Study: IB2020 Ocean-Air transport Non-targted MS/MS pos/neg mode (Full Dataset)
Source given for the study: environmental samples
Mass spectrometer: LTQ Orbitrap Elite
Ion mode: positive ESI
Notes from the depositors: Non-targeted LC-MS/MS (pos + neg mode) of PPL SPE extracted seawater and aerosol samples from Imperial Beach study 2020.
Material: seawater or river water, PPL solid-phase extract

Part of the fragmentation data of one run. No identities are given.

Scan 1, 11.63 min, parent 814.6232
**above 25% of base peak** 339.3242
**below 25%** 67.0970	75.0009	77.8922	174.9798	182.8468	245.8987	258.2517	451.3257	480.2119	761.8603	774.2061

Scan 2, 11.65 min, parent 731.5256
**above 25% of base peak** 731.5229
**below 25%** 371.1608	385.1764

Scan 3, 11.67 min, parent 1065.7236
**above 25% of base peak** 1065.7186
**below 25%** 54.0214	54.0269	62.0197	117.8888	192.0788	241.9286	264.3337	421.7978	613.8574	706.2318	921.2164	939.1747

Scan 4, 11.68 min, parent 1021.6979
**above 25% of base peak** 1021.6943
**below 25%** 1021.8730	1021.9601

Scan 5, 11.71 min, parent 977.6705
**above 25% of base peak** 977.6686
**below 25%** 977.8362	977.9188

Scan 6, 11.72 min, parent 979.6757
**above 25% of base peak** 977.6685	979.6743
**below 25%** 977.8366	977.9190

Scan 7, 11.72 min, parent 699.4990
**above 25% of base peak** 699.4973
**below 25%** 471.2902	499.3216	527.3502

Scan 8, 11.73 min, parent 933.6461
**above 25% of base peak** 933.6434
**below 25%** 933.7995	933.8774

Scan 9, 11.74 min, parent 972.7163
**above 25% of base peak** 936.6527	937.6573
**below 25%** 937.9103	938.6617	939.6349

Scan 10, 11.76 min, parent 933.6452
**above 25% of base peak** 933.6422
**below 25%** 933.8021	933.8753

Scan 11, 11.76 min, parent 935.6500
**above 25% of base peak** 933.6414	935.6474

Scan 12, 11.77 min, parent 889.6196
**above 25% of base peak** 889.6172
**below 25%** 889.7642	889.8345

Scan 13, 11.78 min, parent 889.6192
**above 25% of base peak** 889.6165
**below 25%** 889.7628	889.8339

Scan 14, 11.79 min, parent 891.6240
**above 25% of base peak** 889.6157	891.6216

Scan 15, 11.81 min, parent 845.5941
**above 25% of base peak** 845.5903

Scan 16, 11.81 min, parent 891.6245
**above 25% of base peak** 891.6225
**below 25%** 54.0700	73.0127	74.0468	103.0192	117.0905	211.9613	274.9363	287.1290	366.9569	394.7949	412.2946	477.8257	560.2719	581.2753	635.4308	637.9706	677.5222

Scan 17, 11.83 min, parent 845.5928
**above 25% of base peak** 845.5901

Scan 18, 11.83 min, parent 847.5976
**above 25% of base peak** 845.5900	847.5958
**below 25%** 845.7271

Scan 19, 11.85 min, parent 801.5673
**above 25% of base peak** 801.5654
**below 25%** 601.3883

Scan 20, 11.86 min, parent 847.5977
**above 25% of base peak** 846.5933	847.5958
**below 25%** 846.7333	846.7941	847.7314	847.7982

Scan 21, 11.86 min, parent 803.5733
**above 25% of base peak** 801.5650	803.5707

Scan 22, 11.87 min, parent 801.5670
**above 25% of base peak** 801.5648

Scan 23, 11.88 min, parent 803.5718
**above 25% of base peak** 801.5643	803.5701

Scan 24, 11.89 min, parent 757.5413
**above 25% of base peak** 757.5394

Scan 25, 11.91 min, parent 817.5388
**above 25% of base peak** 757.5385	759.5461
**below 25%** 817.5333

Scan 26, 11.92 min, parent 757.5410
**above 25% of base peak** 757.5387

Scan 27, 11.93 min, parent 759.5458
**above 25% of base peak** 757.5390	759.5449

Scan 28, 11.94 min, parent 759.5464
**above 25% of base peak** 757.5386	759.5445

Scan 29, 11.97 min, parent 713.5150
**above 25% of base peak** 713.5137

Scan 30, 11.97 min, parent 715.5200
**above 25% of base peak** 713.5129	715.5190

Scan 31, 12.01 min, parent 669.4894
**above 25% of base peak** 669.4878
**below 25%** 669.5855	669.6297

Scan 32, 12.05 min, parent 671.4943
**above 25% of base peak** 670.4904	671.4933
**below 25%** 670.5871	670.6326	671.5931	671.6359

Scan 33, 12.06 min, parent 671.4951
**above 25% of base peak** 670.4911	671.4940
**below 25%** 670.5885	670.6331	670.9540	671.6362

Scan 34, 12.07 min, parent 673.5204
**above 25% of base peak** 672.4971	673.5179

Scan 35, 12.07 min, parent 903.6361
**above 25% of base peak** 903.6323
**below 25%** 902.6185

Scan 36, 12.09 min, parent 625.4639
**above 25% of base peak** 625.4616

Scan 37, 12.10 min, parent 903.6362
**above 25% of base peak** 903.6320
**below 25%** 50.9934	53.0646	58.9383	58.9692	88.0843	107.8982	116.0198	119.8840	146.1867	165.9742	189.9611	198.8697	200.2124	242.7550	307.8802	422.2950	517.8199	568.0596	585.7299	626.5622	626.6677	693.2339	703.4426	704.4489	849.2205

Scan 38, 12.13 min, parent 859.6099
**above 25% of base peak** 859.6055
**below 25%** 583.2492	584.2446	603.2122	659.4310	660.4351

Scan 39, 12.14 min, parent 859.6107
**above 25% of base peak** 859.6074
**below 25%** 270.9840	385.1757	583.2514	584.2545	603.2197	659.4310	660.4268	661.4297

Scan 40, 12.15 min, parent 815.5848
**above 25% of base peak** 815.5802
**below 25%** 615.4046	616.4073
